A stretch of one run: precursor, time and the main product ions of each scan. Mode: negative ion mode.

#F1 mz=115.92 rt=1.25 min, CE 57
over 30%: 115.92 99.92
5 to 30%: 116.07 72.23 61.24 64.86

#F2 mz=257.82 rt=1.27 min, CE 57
over 30%: 221.84 219.84
5 to 30%: 202.89 109.30 184.87 102.77 84.15 51.31 102.37 182.23

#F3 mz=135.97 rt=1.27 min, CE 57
over 30%: 135.97
5 to 30%: 80.96 63.32 113.86 74.07 131.56 69.72

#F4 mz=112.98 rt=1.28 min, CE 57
over 30%: 68.99
up to 5%: 112.99

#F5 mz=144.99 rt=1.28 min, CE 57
over 30%: 115.92
5 to 30%: 65.48 93.59 126.06

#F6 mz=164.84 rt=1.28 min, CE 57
over 30%: 164.84
5 to 30%: 116.99 156.18 118.64 115.52 128.89

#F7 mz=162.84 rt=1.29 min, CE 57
over 30%: 162.84
5 to 30%: 118.99
up to 5%: 114.22 145.37 73.95 142.99 60.78 63.42 88.97 71.15

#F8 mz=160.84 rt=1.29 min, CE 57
over 30%: 160.84
5 to 30%: 116.93
up to 5%: 114.57 51.02 60.39

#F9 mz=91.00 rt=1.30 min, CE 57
over 30%: 65.81

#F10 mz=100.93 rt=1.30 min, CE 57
over 30%: 100.93 100.93 95.02 75.27

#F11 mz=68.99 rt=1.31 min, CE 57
over 30%: 68.99
5 to 30%: 55.38
up to 5%: 55.54

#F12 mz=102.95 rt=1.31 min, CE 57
over 30%: 59.01 97.03 100.08 96.77
5 to 30%: 72.21

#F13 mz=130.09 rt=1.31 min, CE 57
over 30%: 130.09
5 to 30%: 60.46

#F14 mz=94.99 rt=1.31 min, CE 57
over 30%: 94.99 94.98 76.97 95.02 63.27
5 to 30%: 73.18

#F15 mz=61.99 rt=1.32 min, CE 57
over 30%: 61.99
up to 5%: 58.92

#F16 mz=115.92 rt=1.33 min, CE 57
over 30%: 115.92 99.92
5 to 30%: 116.07 52.15 89.52 109.11

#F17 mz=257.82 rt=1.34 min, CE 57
over 30%: 221.84 219.85
5 to 30%: 202.89 184.88 52.41 162.74 139.78 172.21 166.52 69.83

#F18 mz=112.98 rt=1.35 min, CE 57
over 30%: 68.99
up to 5%: 112.99

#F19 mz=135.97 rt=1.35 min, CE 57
over 30%: 135.97
5 to 30%: 109.52 81.43 123.30

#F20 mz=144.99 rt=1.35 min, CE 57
over 30%: 115.92
5 to 30%: 80.99 99.92 87.01 70.86 104.89 105.85 60.49 94.48 59.86

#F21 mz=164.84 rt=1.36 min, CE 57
over 30%: 164.84
5 to 30%: 165.00 85.54 63.90

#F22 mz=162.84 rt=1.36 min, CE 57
over 30%: 162.84
up to 5%: 118.99 92.99 62.48 97.48 109.68 76.16 64.43 100.98 63.75

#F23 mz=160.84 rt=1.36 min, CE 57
over 30%: 160.84
5 to 30%: 116.93
up to 5%: 104.93 101.83 63.82 63.87 75.00

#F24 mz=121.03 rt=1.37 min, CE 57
over 30%: 121.03
5 to 30%: 83.54 104.93 54.54 85.00 59.01 90.27 74.01 112.27

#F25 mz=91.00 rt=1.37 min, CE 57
over 30%: 78.93 67.30 71.25 85.58 83.19

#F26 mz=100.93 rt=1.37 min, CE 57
over 30%: 100.93 67.31 75.14 98.69 83.22 50.58

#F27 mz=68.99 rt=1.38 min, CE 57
over 30%: 68.99
up to 5%: 54.56

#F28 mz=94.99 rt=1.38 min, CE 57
over 30%: 94.99
5 to 30%: 61.31 86.92 51.02 51.41

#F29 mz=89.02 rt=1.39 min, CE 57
over 30%: 89.02 50.25

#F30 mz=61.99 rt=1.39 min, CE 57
over 30%: 61.99
up to 5%: 54.86

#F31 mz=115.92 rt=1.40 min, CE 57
over 30%: 115.92 99.92
5 to 30%: 116.07 109.99 71.18

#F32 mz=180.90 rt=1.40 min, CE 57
over 30%: 92.92 136.91
5 to 30%: 68.99 86.19 90.68 112.98 129.17 60.71 121.86

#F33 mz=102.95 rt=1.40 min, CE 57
over 30%: 59.01 54.14 64.24 59.67

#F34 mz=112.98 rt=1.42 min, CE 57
over 30%: 68.99
up to 5%: 112.98

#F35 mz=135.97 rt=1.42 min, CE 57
over 30%: 135.97
5 to 30%: 124.64 128.18 53.57 54.64 67.64 87.86 96.73

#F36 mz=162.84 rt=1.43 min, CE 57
over 30%: 162.84
5 to 30%: 118.99
up to 5%: 118.47 119.99 99.23

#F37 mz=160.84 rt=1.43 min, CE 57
over 30%: 160.84
5 to 30%: 116.93
up to 5%: 118.47 64.77 85.41 70.88 70.10 103.96 160.88 84.75

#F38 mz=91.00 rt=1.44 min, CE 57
over 30%: 60.10 60.13

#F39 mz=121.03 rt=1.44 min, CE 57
over 30%: 121.03
5 to 30%: 73.11 77.31 51.47 81.41 78.89

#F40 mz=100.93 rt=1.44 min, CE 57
over 30%: 100.93 80.13 74.02 69.97

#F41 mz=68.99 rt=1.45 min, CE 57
over 30%: 68.99
up to 5%: 61.45 52.84 50.96

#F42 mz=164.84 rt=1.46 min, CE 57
over 30%: 164.84
5 to 30%: 72.22 74.06 58.47

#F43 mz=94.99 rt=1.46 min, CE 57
over 30%: 94.99 76.97 94.98
5 to 30%: 60.31 69.47 86.29

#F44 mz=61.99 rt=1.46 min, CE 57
over 30%: 61.99

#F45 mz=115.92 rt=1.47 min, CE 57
over 30%: 115.92 99.92
5 to 30%: 116.07 61.33 81.83 103.23

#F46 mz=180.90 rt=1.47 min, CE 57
over 30%: 92.92 136.91
5 to 30%: 112.98 50.74 115.85 68.99 50.86

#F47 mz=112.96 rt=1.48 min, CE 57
over 30%: 68.99
up to 5%: 112.98

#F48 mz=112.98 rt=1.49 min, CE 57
over 30%: 68.99
up to 5%: 112.98

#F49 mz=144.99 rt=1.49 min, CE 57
over 30%: 115.92 80.99 106.73
5 to 30%: 86.66

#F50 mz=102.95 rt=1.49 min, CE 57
over 30%: 59.01 91.28 53.10

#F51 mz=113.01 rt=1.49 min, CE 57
over 30%: 68.99
up to 5%: 112.98

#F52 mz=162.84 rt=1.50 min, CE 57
over 30%: 162.84
5 to 30%: 118.99 92.99
up to 5%: 94.59 149.14 74.07 73.07

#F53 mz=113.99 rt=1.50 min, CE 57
over 30%: 68.99 70.00 72.18 70.48

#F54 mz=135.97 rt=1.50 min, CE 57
over 30%: 135.97
5 to 30%: 63.48 86.81 78.64 125.01 86.31 89.96 122.63 119.91 86.98

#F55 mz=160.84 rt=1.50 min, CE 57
over 30%: 160.84
up to 5%: 116.93 154.72 159.15 57.55 152.41

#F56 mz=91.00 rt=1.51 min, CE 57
over 30%: 64.29 62.05 81.81 63.07 75.83

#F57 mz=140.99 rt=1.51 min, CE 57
over 30%: 104.94 67.49 126.21 75.51

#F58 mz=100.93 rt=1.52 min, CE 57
over 30%: 96.00 66.40 65.12 96.20 53.32

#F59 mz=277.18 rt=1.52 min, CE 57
over 30%: 79.96 277.18
5 to 30%: 90.72 177.89 79.05 50.78 76.53 75.39

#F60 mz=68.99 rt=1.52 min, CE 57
over 30%: 68.99
up to 5%: 51.35 57.61 63.12

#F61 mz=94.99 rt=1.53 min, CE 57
over 30%: 94.99 76.97
5 to 30%: 94.98 94.65 78.68 69.12 75.06 62.34 77.01 65.70

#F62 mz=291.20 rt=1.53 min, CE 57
over 30%: 79.96 291.20
5 to 30%: 172.19 146.20 118.66 105.14 74.59 94.40 127.31 59.57

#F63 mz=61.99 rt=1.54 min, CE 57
over 30%: 61.99

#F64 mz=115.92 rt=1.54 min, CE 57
over 30%: 115.92 99.92
5 to 30%: 116.07 112.70 64.47 57.69

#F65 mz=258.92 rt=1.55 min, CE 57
over 30%: 112.98 68.99 109.79 123.82 63.68 55.28 178.69 196.86 94.33 58.43

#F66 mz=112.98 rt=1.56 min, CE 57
over 30%: 68.99
up to 5%: 112.98

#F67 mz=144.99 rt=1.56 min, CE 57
over 30%: 115.92 69.87 125.09 144.77 50.47 71.41

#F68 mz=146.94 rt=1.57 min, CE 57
over 30%: 102.95 87.92 123.95
5 to 30%: 105.93 144.38 75.42 64.45 134.79 53.49 123.34

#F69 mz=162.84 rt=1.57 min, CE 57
over 30%: 162.84
up to 5%: 93.00 162.80 118.99 108.74 68.07 82.83

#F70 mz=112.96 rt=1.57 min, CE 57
over 30%: 68.99
up to 5%: 112.98

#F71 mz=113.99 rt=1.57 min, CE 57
over 30%: 70.00 68.99 93.60 105.57 75.03

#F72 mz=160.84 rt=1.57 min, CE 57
over 30%: 160.84
up to 5%: 116.93 129.74 70.88 74.86 68.56 59.62

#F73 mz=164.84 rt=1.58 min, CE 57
over 30%: 164.84
5 to 30%: 101.63 116.99 62.83 78.74 84.00 83.08 70.36

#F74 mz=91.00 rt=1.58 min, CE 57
over 30%: 58.10 66.99 72.42

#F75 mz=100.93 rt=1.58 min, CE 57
over 30%: 84.01 76.31 80.81 79.20

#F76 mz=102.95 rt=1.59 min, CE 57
over 30%: 89.02 81.07 95.34 87.92 64.45 77.62

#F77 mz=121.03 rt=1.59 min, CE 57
over 30%: 121.03
5 to 30%: 56.99 88.21

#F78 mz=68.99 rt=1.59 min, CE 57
over 30%: 68.99
up to 5%: 53.05

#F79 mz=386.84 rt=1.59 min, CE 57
over 30%: 118.46 201.77 98.81

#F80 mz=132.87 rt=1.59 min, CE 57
over 30%: 132.87
5 to 30%: 86.40 60.48 86.09 52.67

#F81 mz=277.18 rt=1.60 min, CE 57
over 30%: 79.96 277.18
5 to 30%: 104.93 138.39 60.11 52.48

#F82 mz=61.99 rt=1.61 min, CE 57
over 30%: 61.99

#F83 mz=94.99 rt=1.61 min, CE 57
over 30%: 94.99 76.97 94.98
5 to 30%: 95.00 63.01 66.10 83.18

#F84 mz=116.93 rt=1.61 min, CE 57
over 30%: 116.93 99.92
5 to 30%: 73.03 64.11 110.22 62.57

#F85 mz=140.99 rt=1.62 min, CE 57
over 30%: 111.70 135.06 64.89 118.08

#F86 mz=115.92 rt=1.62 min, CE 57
over 30%: 115.92 99.92 116.07
5 to 30%: 60.39

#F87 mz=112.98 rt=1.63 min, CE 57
over 30%: 68.99
up to 5%: 112.98

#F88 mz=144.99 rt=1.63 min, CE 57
over 30%: 115.92 101.43 66.55 118.47

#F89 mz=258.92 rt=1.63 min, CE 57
over 30%: 68.99 112.98 156.23 133.26 150.41 214.08 90.46 52.67

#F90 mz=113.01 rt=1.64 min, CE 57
over 30%: 68.99

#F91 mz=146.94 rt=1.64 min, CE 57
over 30%: 102.95 87.92 123.95
5 to 30%: 105.93 103.92 100.59 52.47 127.52 95.16 71.04

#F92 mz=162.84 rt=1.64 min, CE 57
over 30%: 162.84
up to 5%: 112.46 118.99 73.04 74.43 64.59 127.41 76.99

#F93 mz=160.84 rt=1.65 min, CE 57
over 30%: 160.84
up to 5%: 97.10 64.62 160.80

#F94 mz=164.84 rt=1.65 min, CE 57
over 30%: 164.84
5 to 30%: 57.07 157.83 134.42 158.62 58.69 117.28 85.03 120.28 59.93

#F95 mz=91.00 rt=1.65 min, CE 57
over 30%: 88.20

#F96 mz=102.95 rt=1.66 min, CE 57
over 30%: 87.92 67.89 66.90 51.44 77.72

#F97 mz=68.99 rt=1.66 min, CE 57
over 30%: 68.99

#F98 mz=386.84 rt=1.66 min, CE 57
over 30%: 179.45 76.63 128.34 75.82 225.06 51.95 161.19 57.48

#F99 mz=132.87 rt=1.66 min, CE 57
over 30%: 132.87
5 to 30%: 64.84 100.49 86.89

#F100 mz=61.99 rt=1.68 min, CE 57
over 30%: 61.99
up to 5%: 52.33

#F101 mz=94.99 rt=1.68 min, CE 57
over 30%: 94.99 76.97
5 to 30%: 94.98 54.92 61.93 58.68 69.59

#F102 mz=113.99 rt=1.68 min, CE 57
over 30%: 68.99 70.00
5 to 30%: 54.24 77.45

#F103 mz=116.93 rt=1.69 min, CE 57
over 30%: 116.93 99.92
5 to 30%: 73.03 113.13 58.24 104.94 83.69 73.88 63.49

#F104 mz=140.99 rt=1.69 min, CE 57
over 30%: 56.97 117.67 53.28 75.90

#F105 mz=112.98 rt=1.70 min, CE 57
over 30%: 68.99
up to 5%: 112.98

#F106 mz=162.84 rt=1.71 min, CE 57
over 30%: 162.84
up to 5%: 141.84 94.57 97.27 103.84

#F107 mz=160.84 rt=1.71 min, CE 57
over 30%: 160.84
5 to 30%: 116.93
up to 5%: 74.59 50.81

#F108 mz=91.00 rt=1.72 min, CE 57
over 30%: 90.93 82.70 82.44 66.10 83.32 50.97 71.40

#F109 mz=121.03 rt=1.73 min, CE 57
over 30%: 121.03
5 to 30%: 86.88 100.74 107.85 101.17

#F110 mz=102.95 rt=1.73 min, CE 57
over 30%: 50.48 65.84

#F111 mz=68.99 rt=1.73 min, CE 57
over 30%: 68.99
up to 5%: 54.37 60.29 55.81 51.29

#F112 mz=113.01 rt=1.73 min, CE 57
over 30%: 68.99
up to 5%: 112.98

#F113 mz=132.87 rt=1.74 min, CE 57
over 30%: 132.87
5 to 30%: 125.36 96.79 76.35 75.83

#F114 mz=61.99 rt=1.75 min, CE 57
over 30%: 61.99
up to 5%: 61.89

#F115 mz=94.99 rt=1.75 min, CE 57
over 30%: 94.99
5 to 30%: 76.97 94.98 89.74 75.82

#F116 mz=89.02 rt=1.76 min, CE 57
over 30%: 89.02 59.73 81.44

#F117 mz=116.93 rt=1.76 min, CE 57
over 30%: 116.93 99.93
5 to 30%: 73.03 67.91 56.22 81.61 51.71

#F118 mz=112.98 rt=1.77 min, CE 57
over 30%: 68.99
up to 5%: 112.98

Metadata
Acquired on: Thermo Q Exactive HF hybrid Orbitrap
Study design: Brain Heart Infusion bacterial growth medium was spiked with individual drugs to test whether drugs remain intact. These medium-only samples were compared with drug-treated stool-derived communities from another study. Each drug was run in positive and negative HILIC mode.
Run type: blank
Data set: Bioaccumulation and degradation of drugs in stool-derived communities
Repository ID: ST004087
